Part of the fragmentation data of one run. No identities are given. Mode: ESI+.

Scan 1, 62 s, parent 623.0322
393.9712; 197,
413.9771; 127,
415.9701; 132,
455.9875; 180,
475.9937; 229,
477.9894; 359,
540.0061; 999,
541.0096; 122,
558.0164; 352,
623.0325; 949

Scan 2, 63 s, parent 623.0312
331.9552; 120,
393.9693; 195,
413.9758; 134,
415.9718; 129,
455.9863; 203,
475.9933; 193,
477.9897; 354,
540.0066; 952,
558.0167; 321,
623.0319; 999

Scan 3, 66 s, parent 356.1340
120.0856; 61,
130.0670; 124,
132.0839; 999,
133.0539; 354,
134.0612; 52,
150.0939; 99,
178.0883; 328,
196.1485; 73,
197.1285; 50,
310.1288; 98

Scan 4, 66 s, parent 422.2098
126.0591; 683,
166.0855; 239,
193.1341; 287,
197.1296; 864,
211.1204; 299,
213.1274; 200,
239.1375; 430,
242.1495; 999,
243.1364; 440,
284.1609; 508

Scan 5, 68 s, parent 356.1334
116.0756; 78,
130.0690; 107,
132.0846; 999,
133.0527; 430,
133.0863; 95,
150.0934; 111,
152.1120; 57,
178.0875; 276,
196.1456; 81,
197.1278; 56

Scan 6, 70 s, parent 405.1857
98.1013; 73,
116.0741; 175,
133.0535; 325,
144.1053; 217,
167.1123; 57,
216.1251; 71,
244.1226; 270,
246.1031; 67,
262.1287; 999,
263.1353; 185

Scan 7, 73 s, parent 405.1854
133.0532; 437,
144.1074; 434,
167.1236; 79,
183.1150; 97,
195.0807; 90,
216.1241; 141,
244.1234; 237,
246.0959; 144,
262.1303; 999,
263.1314; 114

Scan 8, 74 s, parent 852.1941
116.0748; 256,
229.1546; 762,
230.1596; 114,
231.1715; 999,
232.1774; 116,
233.1382; 54,
233.1708; 69,
608.4464; 50,
622.0367; 856,
623.0293; 133

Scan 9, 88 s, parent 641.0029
98.0310; 223,
169.1013; 170,
249.1078; 189,
337.1261; 177,
339.1443; 202,
365.1837; 179,
371.9662; 164,
375.1909; 158,
582.0163; 170,
602.0286; 999

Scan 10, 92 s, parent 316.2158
115.0435; 180,
132.0984; 126,
159.0687; 155,
173.1237; 121,
176.0981; 112,
203.1371; 101,
207.0969; 87,
216.1235; 999,
217.1279; 118,
316.2121; 164

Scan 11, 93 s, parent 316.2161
102.0956; 222,
115.0429; 158,
116.0758; 262,
131.0940; 135,
159.0686; 475,
171.1558; 185,
173.1305; 296,
176.0932; 195,
216.1237; 999,
217.1245; 269

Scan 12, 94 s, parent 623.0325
393.9692; 208,
413.9759; 153,
415.9724; 132,
455.9867; 184,
475.9930; 250,
477.9889; 378,
540.0059; 999,
541.0066; 111,
558.0173; 325,
623.0323; 894

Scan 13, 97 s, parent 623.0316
393.9697; 214,
413.9763; 135,
415.9714; 129,
455.9865; 169,
475.9930; 207,
477.9888; 404,
540.0054; 967,
541.0067; 117,
558.0154; 310,
623.0315; 999

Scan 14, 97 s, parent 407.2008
98.1013; 153,
128.0739; 459,
133.0509; 238,
144.1034; 444,
216.1241; 119,
244.1191; 311,
246.0963; 473,
248.1149; 131,
262.1273; 999,
263.1360; 248

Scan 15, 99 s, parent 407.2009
98.1010; 135,
128.0741; 237,
133.0536; 338,
144.1049; 465,
161.0484; 100,
244.1187; 358,
246.0978; 371,
248.1138; 116,
262.1289; 999,
263.1346; 238

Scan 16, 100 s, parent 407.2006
128.0761; 394,
133.0538; 360,
144.1061; 304,
229.1604; 72,
244.1237; 226,
246.0971; 591,
248.1114; 84,
262.1289; 999,
263.1371; 250,
264.1306; 101

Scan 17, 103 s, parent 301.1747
105.0785; 70,
116.0725; 146,
119.0542; 69,
119.0895; 76,
135.0869; 88,
145.1025; 173,
157.1393; 96,
158.1204; 999,
159.1204; 75,
164.9935; 69

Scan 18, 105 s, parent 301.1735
102.0616; 101,
105.0608; 69,
116.0730; 71,
119.0904; 73,
137.0656; 75,
143.0888; 240,
145.1056; 91,
157.1383; 138,
158.1201; 999,
246.8844; 77

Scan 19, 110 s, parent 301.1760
95.0033; 88,
98.1031; 121,
105.0793; 93,
111.0849; 89,
116.0759; 222,
128.0807; 100,
158.1202; 999,
204.1139; 97,
231.1458; 99,
299.1401; 97

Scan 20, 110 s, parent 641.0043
120.0870; 147,
327.1721; 196,
383.1663; 149,
393.9627; 168,
455.2026; 151,
467.1872; 149,
602.0297; 999,
603.0235; 184,
622.0272; 215,
641.0130; 347

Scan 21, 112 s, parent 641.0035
225.1173; 98,
259.0907; 98,
289.0753; 120,
305.1033; 108,
323.1178; 115,
323.1508; 102,
602.0256; 999,
603.0189; 122,
608.2993; 102,
622.0370; 106

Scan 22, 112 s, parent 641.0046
121.1045; 118,
293.1142; 120,
339.1403; 211,
397.1394; 126,
479.1723; 136,
480.2133; 126,
482.1892; 116,
601.9559; 116,
602.0256; 999,
637.9601; 183

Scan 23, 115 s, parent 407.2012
120.0847; 102,
128.0734; 216,
130.0883; 175,
133.0539; 955,
144.1037; 779,
244.1181; 298,
246.0989; 393,
248.1108; 434,
262.1295; 999,
263.1283; 109

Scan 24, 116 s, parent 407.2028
128.0740; 175,
133.0542; 501,
144.1053; 500,
164.1072; 139,
230.1438; 183,
244.1163; 160,
246.0915; 115,
248.1141; 271,
262.1294; 999,
323.2000; 94

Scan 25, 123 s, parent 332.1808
96.0493; 205,
98.0670; 237,
128.0738; 540,
144.1057; 748,
156.0674; 999,
173.1286; 457,
187.1473; 237,
201.1285; 212,
209.1275; 695,
314.1757; 353

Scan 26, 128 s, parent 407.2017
115.0471; 88,
130.0885; 329,
133.0512; 999,
134.0566; 164,
161.0514; 138,
230.1016; 291,
230.1468; 90,
244.1175; 310,
248.1131; 880,
262.1303; 948

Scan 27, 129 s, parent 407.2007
130.0901; 496,
133.0523; 999,
134.0569; 86,
161.0501; 93,
229.1532; 93,
230.1032; 175,
244.1195; 387,
248.1126; 371,
262.1288; 790,
405.1911; 100

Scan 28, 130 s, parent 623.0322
393.9700; 206,
413.9764; 145,
415.9714; 137,
455.9868; 199,
475.9928; 227,
477.9887; 383,
540.0060; 999,
541.0081; 122,
558.0167; 303,
623.0318; 937

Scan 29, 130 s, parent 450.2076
133.0544; 427,
144.1060; 699,
181.1350; 148,
209.1283; 999,
237.1183; 136,
255.1353; 359,
256.0811; 489,
300.1537; 310,
415.1647; 212,
432.1935; 235

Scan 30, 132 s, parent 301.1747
98.1005; 116,
102.0669; 68,
116.0754; 55,
119.0882; 69,
123.0832; 49,
144.1043; 407,
157.1357; 134,
158.1201; 999,
159.1174; 67,
189.1263; 68

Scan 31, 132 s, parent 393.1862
102.0601; 100,
120.0836; 169,
133.0546; 999,
159.1259; 67,
161.0476; 67,
162.0595; 69,
188.0877; 102,
215.1330; 102,
216.0877; 480,
234.1013; 218

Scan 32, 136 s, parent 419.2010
116.0729; 122,
128.0768; 117,
133.0538; 676,
144.1053; 268,
175.1166; 83,
186.0960; 75,
213.1229; 99,
258.1323; 367,
276.1439; 999,
277.1479; 153

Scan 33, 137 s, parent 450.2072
133.0530; 434,
144.1043; 859,
181.1352; 219,
209.1293; 999,
237.1230; 168,
255.1357; 427,
256.0818; 443,
300.1556; 314,
415.1696; 353,
432.1952; 282

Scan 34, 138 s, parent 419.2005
98.1050; 99,
128.0695; 52,
133.0539; 788,
134.0543; 50,
144.1040; 233,
149.0211; 72,
155.0860; 56,
258.1320; 274,
276.1440; 999,
277.1472; 126

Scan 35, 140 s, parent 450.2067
133.0531; 621,
142.0525; 204,
144.1044; 981,
209.1287; 999,
228.0852; 207,
255.1348; 539,
256.0810; 583,
300.1524; 242,
415.1681; 217,
432.1989; 393

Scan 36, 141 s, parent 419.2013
116.0731; 57,
128.0745; 104,
133.0527; 848,
134.0573; 72,
144.1037; 235,
230.1393; 69,
258.1320; 273,
259.1385; 51,
276.1430; 999,
277.1466; 141

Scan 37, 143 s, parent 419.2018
98.1015; 44,
116.0762; 47,
128.0749; 54,
133.0525; 716,
134.0537; 49,
144.1038; 187,
258.1348; 265,
259.1330; 41,
276.1435; 999,
277.1452; 96

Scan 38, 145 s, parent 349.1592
102.0595; 73,
116.0411; 105,
120.0872; 112,
144.0703; 84,
160.0620; 69,
162.0797; 149,
172.0638; 114,
178.0501; 56,
190.0717; 999,
201.1254; 83

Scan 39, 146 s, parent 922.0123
287.1328; 42,
300.1528; 41,
301.0750; 215,
302.0738; 72,
303.0774; 42,
303.1202; 52,
305.1419; 36,
323.1087; 33,
509.6185; 34,
922.0145; 999

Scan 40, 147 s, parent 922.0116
185.0816; 31,
287.1373; 29,
301.0708; 316,
302.0682; 46,
359.2487; 28,
400.0793; 29,
622.0263; 36,
677.9824; 29,
789.9917; 36,
922.0109; 999

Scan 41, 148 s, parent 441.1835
128.0750; 477,
130.0902; 276,
133.0528; 293,
201.1254; 217,
230.1069; 205,
246.0994; 657,
247.1040; 227,
248.1131; 999,
298.1204; 229,
441.1860; 219

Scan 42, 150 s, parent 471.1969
133.0530; 821,
136.0781; 342,
148.0781; 713,
194.0833; 999,
199.1052; 209,
199.1799; 217,
200.0599; 214,
246.1009; 255,
312.1073; 560,
326.1327; 275

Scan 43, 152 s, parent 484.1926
132.0830; 535,
133.0531; 802,
178.0877; 999,
240.1003; 134,
243.1140; 218,
256.0837; 183,
276.1437; 418,
289.1209; 252,
334.1406; 161,
449.1555; 138

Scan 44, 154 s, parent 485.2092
120.0857; 113,
132.0842; 114,
133.0518; 666,
144.1056; 190,
178.0880; 538,
213.1230; 175,
243.1139; 139,
245.1865; 109,
258.1375; 197,
276.1429; 999

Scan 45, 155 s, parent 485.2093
132.0832; 240,
133.0535; 934,
142.0520; 163,
178.0859; 468,
213.1223; 256,
243.1136; 222,
256.0806; 223,
258.1313; 301,
276.1437; 999,
293.1687; 230

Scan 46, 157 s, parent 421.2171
98.1022; 62,
120.0839; 103,
133.0526; 999,
136.0800; 62,
144.1039; 287,
209.1271; 87,
258.1334; 198,
262.1300; 81,
276.1451; 879,
277.1471; 111

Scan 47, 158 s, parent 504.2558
133.0523; 48,
136.0807; 45,
144.1059; 113,
201.1236; 48,
244.1191; 55,
246.1045; 37,
248.1155; 53,
262.1289; 999,
263.1322; 127,
361.1956; 50

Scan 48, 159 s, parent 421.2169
98.1024; 126,
133.0528; 999,
134.0564; 72,
144.1054; 260,
224.0589; 55,
244.1200; 92,
258.1356; 232,
262.1278; 265,
276.1452; 896,
277.1466; 72

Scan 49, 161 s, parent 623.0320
331.9530; 120,
393.9693; 218,
413.9763; 136,
415.9722; 136,
455.9869; 177,
475.9933; 230,
477.9887; 394,
540.0059; 999,
558.0165; 320,
623.0319; 923

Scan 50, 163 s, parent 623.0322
331.9536; 130,
393.9701; 239,
413.9768; 148,
415.9711; 148,
455.9875; 190,
475.9918; 219,
477.9886; 409,
540.0053; 999,
558.0150; 375,
623.0317; 917

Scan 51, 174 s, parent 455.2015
133.0530; 442,
136.0795; 66,
144.1062; 241,
178.0887; 218,
184.0768; 89,
215.1384; 74,
228.1348; 88,
244.1192; 233,
262.1292; 999,
263.1341; 136

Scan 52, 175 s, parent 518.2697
120.0864; 46,
133.0541; 314,
144.1062; 116,
244.1138; 50,
258.1367; 40,
262.1287; 659,
263.1333; 85,
276.1437; 999,
277.1482; 97,
375.2116; 105

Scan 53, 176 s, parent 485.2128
133.0527; 999,
134.0553; 62,
136.0784; 468,
148.0782; 608,
194.0833; 189,
307.1643; 108,
308.1118; 199,
326.1228; 951,
327.1245; 165,
485.2135; 60

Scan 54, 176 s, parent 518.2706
133.0538; 245,
144.1048; 103,
213.1214; 86,
244.1191; 52,
262.1285; 999,
263.1313; 103,
276.1436; 482,
277.1490; 64,
310.1278; 60,
375.2091; 90

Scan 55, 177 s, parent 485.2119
133.0528; 999,
134.0582; 109,
136.0790; 390,
137.0833; 93,
148.0785; 626,
194.0823; 249,
307.1623; 92,
308.1096; 165,
326.1245; 720,
327.1260; 120

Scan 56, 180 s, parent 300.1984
102.0971; 272,
123.1222; 373,
143.1213; 679,
147.0854; 153,
159.0693; 245,
177.0935; 142,
189.1302; 133,
202.1086; 999,
203.1093; 190,
216.1256; 634

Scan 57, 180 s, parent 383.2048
143.1234; 235,
159.1202; 227,
185.0951; 319,
187.1113; 404,
187.1464; 638,
188.1492; 637,
199.1139; 278,
381.1478; 219,
381.1878; 676,
383.2039; 999

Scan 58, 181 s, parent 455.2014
120.0839; 202,
132.0852; 999,
178.0896; 395,
184.0762; 220,
262.1270; 200,
278.0991; 167,
296.1143; 776,
298.1261; 178,
310.1289; 208,
342.0794; 259

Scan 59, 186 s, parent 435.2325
98.1022; 62,
133.0531; 999,
134.0567; 54,
144.1049; 173,
161.0488; 38,
230.1388; 42,
257.1853; 45,
258.1341; 244,
276.1441; 824,
277.1479; 110

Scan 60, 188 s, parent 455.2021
120.0863; 158,
132.0847; 637,
178.0885; 999,
179.0887; 107,
200.1398; 142,
230.0639; 111,
278.1015; 128,
296.1119; 750,
297.1123; 125,
298.1247; 143

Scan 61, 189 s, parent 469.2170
116.0756; 105,
133.0527; 999,
196.1453; 240,
197.1301; 380,
214.1557; 617,
224.1388; 205,
242.1503; 272,
258.1353; 197,
276.1439; 958,
277.1473; 135

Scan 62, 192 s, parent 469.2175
133.0531; 999,
134.0556; 55,
144.1049; 127,
196.1441; 86,
197.1285; 106,
214.1558; 107,
242.1524; 74,
258.1342; 265,
276.1435; 845,
277.1471; 152

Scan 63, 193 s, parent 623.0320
393.9698; 231,
413.9773; 139,
415.9707; 142,
455.9869; 188,
475.9924; 231,
477.9884; 395,
540.0054; 999,
541.0079; 128,
558.0163; 341,
623.0320; 974

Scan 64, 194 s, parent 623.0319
393.9706; 236,
413.9748; 148,
415.9712; 133,
455.9864; 212,
475.9923; 249,
477.9884; 375,
540.0049; 999,
541.0079; 119,
558.0164; 343,
623.0316; 949

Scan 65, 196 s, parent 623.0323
393.9701; 184,
413.9749; 118,
415.9716; 124,
455.9868; 165,
475.9928; 186,
477.9883; 345,
540.0051; 952,
541.0069; 110,
558.0153; 303,
623.0317; 999

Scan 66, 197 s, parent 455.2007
132.0834; 628,
178.0884; 999,
192.1002; 137,
201.1268; 269,
227.1377; 132,
278.1031; 173,
296.1099; 902,
297.1188; 172,
453.2021; 142,
453.2478; 179

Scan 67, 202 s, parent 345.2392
114.1321; 999,
115.1350; 92,
120.0844; 211,
173.1310; 93,
175.1217; 224,
185.1035; 108,
233.1660; 237,
261.1598; 121,
283.1326; 89,
288.2020; 159

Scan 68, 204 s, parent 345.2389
114.1326; 999,
115.1366; 61,
120.0848; 135,
173.1294; 73,
175.1204; 131,
185.1068; 140,
233.1665; 166,
271.1746; 69,
288.2021; 107,
329.1331; 55

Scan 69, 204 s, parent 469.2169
115.0437; 147,
132.0827; 350,
133.0528; 999,
178.0885; 212,
215.1442; 141,
291.1667; 146,
292.1155; 277,
310.1280; 794,
311.1249; 201,
467.2269; 220

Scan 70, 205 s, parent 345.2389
114.1323; 999,
115.1363; 81,
120.0845; 167,
173.1329; 56,
175.1215; 116,
185.1023; 78,
233.1633; 169,
239.1440; 38,
261.1606; 66,
288.2002; 88

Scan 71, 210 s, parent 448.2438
120.0874; 110,
142.0830; 97,
158.1193; 999,
159.1224; 124,
207.1127; 123,
216.1115; 91,
263.1354; 739,
271.0983; 93,
277.1751; 186,
407.2119; 97

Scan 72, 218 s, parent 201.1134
95.0918; 999,
96.0956; 91,
107.0919; 95,
109.1065; 209,
119.0950; 106,
131.0871; 92,
137.1042; 89,
142.0850; 154,
145.1048; 254,
199.0954; 79

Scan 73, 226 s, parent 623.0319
331.9532; 134,
393.9696; 233,
413.9754; 157,
415.9715; 143,
455.9868; 189,
475.9928; 251,
477.9886; 390,
540.0055; 999,
558.0153; 349,
623.0318; 901

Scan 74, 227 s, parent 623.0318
331.9525; 114,
393.9694; 197,
413.9745; 142,
415.9735; 136,
455.9869; 188,
475.9928; 229,
477.9889; 412,
540.0059; 999,
558.0162; 326,
623.0319; 965

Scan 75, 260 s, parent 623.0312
393.9691; 239,
413.9762; 140,
415.9714; 114,
455.9860; 195,
475.9933; 224,
477.9882; 391,
540.0060; 999,
541.0084; 114,
558.0165; 317,
623.0325; 907

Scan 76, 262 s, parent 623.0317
331.9522; 113,
393.9695; 178,
413.9764; 107,
415.9717; 120,
455.9868; 173,
475.9920; 170,
477.9882; 356,
540.0059; 995,
558.0151; 318,
623.0316; 999

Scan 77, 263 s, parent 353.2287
135.0829; 90,
145.1037; 127,
159.1192; 103,
161.1337; 86,
175.1146; 88,
185.1338; 95,
187.1480; 84,
287.2016; 87,
351.2086; 93,
353.2293; 999

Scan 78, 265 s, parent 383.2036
151.0759; 65,
152.0809; 69,
153.0536; 89,
179.0732; 66,
210.0865; 999,
211.0925; 196,
239.0981; 105,
295.1138; 750,
296.1203; 127,
381.2521; 61

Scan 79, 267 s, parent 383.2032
133.1032; 95,
151.0739; 103,
161.0613; 109,
179.0723; 97,
209.0810; 191,
210.0881; 396,
211.0949; 132,
273.1473; 80,
281.1568; 89,
295.1153; 999

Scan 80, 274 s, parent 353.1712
133.1050; 141,
149.0999; 168,
159.1185; 171,
161.1340; 143,
201.1603; 150,
269.1885; 177,
271.2062; 203,
287.1994; 146,
289.2187; 124,
353.1706; 999

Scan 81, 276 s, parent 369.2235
95.0920; 79,
143.0874; 92,
195.0976; 95,
207.1015; 78,
209.1184; 397,
235.1344; 97,
281.1348; 999,
282.1384; 84,
299.1683; 127,
367.1959; 67

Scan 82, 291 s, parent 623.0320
393.9697; 211,
413.9759; 150,
415.9714; 120,
455.9874; 185,
475.9931; 219,
477.9889; 360,
540.0060; 999,
541.0089; 108,
558.0169; 331,
623.0320; 981

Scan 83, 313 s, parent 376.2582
208.1462; 66,
209.1295; 246,
218.1299; 115,
219.1143; 36,
275.1767; 135,
292.2006; 406,
293.1872; 210,
302.1859; 422,
303.1909; 74,
376.2578; 999

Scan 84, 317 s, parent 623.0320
393.9702; 224,
413.9744; 144,
415.9717; 131,
455.9857; 198,
475.9923; 207,
477.9884; 375,
540.0051; 949,
541.0079; 127,
558.0153; 303,
623.0317; 999

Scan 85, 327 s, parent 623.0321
393.9705; 195,
413.9761; 129,
415.9718; 135,
455.9865; 186,
475.9936; 207,
477.9889; 349,
540.0056; 999,
541.0081; 133,
558.0160; 310,
623.0308; 928

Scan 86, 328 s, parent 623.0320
393.9694; 174,
413.9749; 125,
415.9753; 129,
455.9852; 163,
475.9938; 210,
477.9891; 369,
540.0056; 947,
541.0106; 123,
558.0160; 316,
623.0325; 999

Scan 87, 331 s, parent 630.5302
270.2786; 22,
282.2786; 198,
283.2830; 49,
300.2892; 276,
301.2924; 53,
318.2993; 999,
319.3034; 203

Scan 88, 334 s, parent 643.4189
233.1140; 29,
282.2762; 29,
318.2997; 94,
331.1864; 999,
332.1897; 181,
333.1977; 195,
334.2048; 38,
335.2189; 472,
336.2245; 65,
641.3578; 34

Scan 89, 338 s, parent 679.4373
195.0975; 193,
207.1006; 532,
221.1142; 369,
251.1250; 289,
263.1266; 171,
333.2021; 758,
334.2065; 232,
339.2490; 181,
349.1969; 229,
351.2131; 999

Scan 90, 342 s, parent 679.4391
195.1005; 956,
196.1058; 166,
207.1008; 135,
221.1157; 179,
223.0951; 502,
237.1116; 429,
333.2004; 94,
349.1942; 179,
351.2111; 999,
352.2137; 203

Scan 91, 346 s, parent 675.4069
107.0160; 179,
191.1080; 190,
195.1000; 240,
221.1164; 529,
233.1152; 358,
251.1251; 388,
279.1187; 184,
333.2046; 226,
367.2074; 999,
368.2075; 201

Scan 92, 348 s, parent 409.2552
153.0532; 93,
169.0488; 81,
183.0659; 90,
211.1524; 52,
269.1363; 45,
280.1656; 120,
281.1350; 999,
282.1404; 158,
321.1696; 289,
368.2802; 57

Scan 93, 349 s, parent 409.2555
156.0390; 63,
169.0495; 63,
269.1846; 59,
280.1645; 67,
281.1341; 639,
321.1671; 999,
322.1732; 183,
323.1669; 69,
349.1939; 54,
409.2556; 73

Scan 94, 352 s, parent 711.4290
166.1000; 107,
191.1058; 142,
195.1009; 642,
207.0999; 120,
221.1160; 455,
233.1164; 241,
251.1262; 473,
279.1201; 170,
367.2076; 999,
368.2141; 185

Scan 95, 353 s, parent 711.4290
107.0147; 97,
166.0997; 96,
195.1003; 85,
221.1159; 407,
222.1229; 75,
233.1158; 160,
251.1266; 354,
279.1204; 147,
367.2083; 999,
368.2128; 149

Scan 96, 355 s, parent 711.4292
107.0144; 152,
166.0972; 98,
191.1083; 114,
221.1162; 397,
222.1203; 141,
233.1162; 201,
251.1262; 270,
279.1209; 147,
367.2078; 999,
368.2156; 221

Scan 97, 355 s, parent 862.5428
146.9852; 241,
175.1142; 38,
183.1511; 39,
184.0769; 41,
313.2726; 132,
368.2118; 40,
459.2461; 528,
460.2547; 101,
518.3194; 999,
519.3197; 102

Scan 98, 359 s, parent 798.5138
216.0634; 63,
282.2780; 45,
313.2723; 999,
314.2757; 201,
393.2361; 56,
436.2805; 94,
452.3343; 137,
453.3360; 36,
454.2909; 258,
455.2953; 61

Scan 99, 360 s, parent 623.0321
393.9680; 244,
413.9776; 154,
415.9695; 120,
455.9857; 182,
475.9911; 195,
477.9875; 369,
540.0046; 999,
541.0068; 116,
558.0157; 346,
623.0319; 965

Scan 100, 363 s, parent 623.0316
393.9708; 209,
413.9761; 118,
415.9719; 140,
455.9864; 189,
475.9920; 218,
477.9891; 412,
540.0057; 980,
541.0093; 111,
558.0153; 321,
623.0326; 999

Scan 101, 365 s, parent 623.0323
331.9540; 126,
393.9695; 207,
413.9755; 155,
415.9710; 155,
455.9873; 186,
475.9928; 233,
477.9894; 352,
540.0052; 988,
558.0158; 308,
623.0319; 999

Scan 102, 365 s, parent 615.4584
107.0947; 41,
119.0914; 52,
273.1436; 35,
301.2121; 131,
302.2153; 105,
319.2231; 999,
320.2249; 170,
329.1730; 36,
338.2159; 32,
349.2343; 35

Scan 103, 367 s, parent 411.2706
97.0303; 84,
113.0261; 92,
139.0389; 96,
156.0399; 153,
161.1334; 103,
169.0519; 401,
183.0646; 282,
211.0993; 138,
281.1352; 999,
312.2866; 96

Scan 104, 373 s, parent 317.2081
95.0935; 58,
119.0904; 107,
149.0956; 52,
161.1058; 57,
185.1333; 61,
187.0738; 51,
202.1097; 59,
207.1101; 70,
231.1344; 62,
317.2065; 999

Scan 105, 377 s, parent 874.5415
184.0760; 371,
300.1555; 486,
381.2466; 410,
413.2403; 835,
512.3060; 999,
513.3116; 375,
608.3783; 306,
612.4066; 674,
725.4200; 412,
839.5327; 331

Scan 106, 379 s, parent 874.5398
184.0747; 999,
296.1973; 263,
381.2472; 243,
399.2227; 325,
440.2521; 229,
498.2930; 515,
512.3091; 313,
612.4081; 324,
634.3882; 305,
725.4218; 307

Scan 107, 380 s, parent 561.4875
95.0910; 137,
173.1336; 127,
293.2454; 160,
307.2629; 250,
321.2782; 118,
405.3686; 139,
419.3904; 153,
463.3745; 137,
543.4743; 175,
561.4854; 999

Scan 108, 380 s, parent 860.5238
184.0746; 362,
296.1982; 289,
355.1965; 639,
381.2513; 423,
440.2500; 999,
612.4066; 322,
626.4252; 782,
627.4254; 328,
653.3608; 459,
809.4492; 326

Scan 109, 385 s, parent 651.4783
184.0731; 63,
193.1203; 34,
207.1014; 51,
235.1316; 963,
236.1350; 141,
247.1318; 51,
319.2239; 59,
337.2354; 424,
338.2392; 81,
649.4487; 999

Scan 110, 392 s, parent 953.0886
341.2050; 142,
355.1962; 214,
440.2487; 312,
653.3604; 281,
738.4158; 371,
739.4182; 138,
768.4989; 999,
769.5020; 482,
770.5016; 140,
851.5013; 134

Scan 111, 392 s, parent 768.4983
169.1379; 118,
184.0750; 445,
197.1278; 348,
282.1809; 999,
283.1823; 195,
319.2236; 340,
339.2019; 132,
395.2684; 149,
523.3251; 140,
768.5035; 215

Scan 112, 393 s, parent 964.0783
355.1944; 307,
371.2082; 133,
440.2472; 366,
653.3461; 195,
738.4197; 290,
739.4125; 124,
768.4951; 198,
790.4770; 999,
791.4868; 338,
851.4973; 152

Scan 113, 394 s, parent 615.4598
135.0813; 101,
163.1110; 77,
171.1211; 77,
183.1167; 81,
211.1447; 86,
296.1990; 186,
317.2061; 130,
319.2253; 999,
320.2272; 247,
497.3325; 81

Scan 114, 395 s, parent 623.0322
331.9534; 134,
393.9698; 256,
413.9755; 137,
415.9725; 145,
455.9869; 214,
475.9924; 258,
477.9883; 433,
540.0052; 977,
558.0167; 384,
623.0319; 999

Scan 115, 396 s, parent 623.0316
393.9703; 207,
413.9760; 135,
415.9716; 125,
455.9861; 181,
475.9924; 198,
477.9876; 381,
540.0057; 998,
541.0081; 127,
558.0165; 332,
623.0305; 999

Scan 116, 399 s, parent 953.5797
282.1829; 174,
355.1972; 425,
395.2638; 155,
440.2482; 545,
653.3661; 331,
738.4128; 400,
739.4106; 160,
769.4843; 999,
770.4874; 473,
771.4872; 138

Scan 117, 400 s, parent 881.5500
184.0760; 408,
296.1964; 317,
300.1557; 497,
381.2471; 547,
413.2365; 692,
498.2921; 920,
612.4042; 999,
622.3898; 359,
725.4217; 625,
853.5512; 344

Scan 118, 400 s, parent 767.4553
184.0759; 950,
333.2050; 559,
349.1638; 410,
389.2302; 482,
447.2334; 925,
461.2514; 764,
573.3419; 826,
574.3417; 403,
607.3427; 959,
767.4551; 999

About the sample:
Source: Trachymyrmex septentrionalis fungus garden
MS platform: maXis
Study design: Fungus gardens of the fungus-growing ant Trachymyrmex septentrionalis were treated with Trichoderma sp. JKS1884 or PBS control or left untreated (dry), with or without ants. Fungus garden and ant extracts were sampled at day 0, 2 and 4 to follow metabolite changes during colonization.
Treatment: untreated (dry)
Extract: dichloromethane:methanol 2:1
Time: day 2
Material: fungus garden
Study: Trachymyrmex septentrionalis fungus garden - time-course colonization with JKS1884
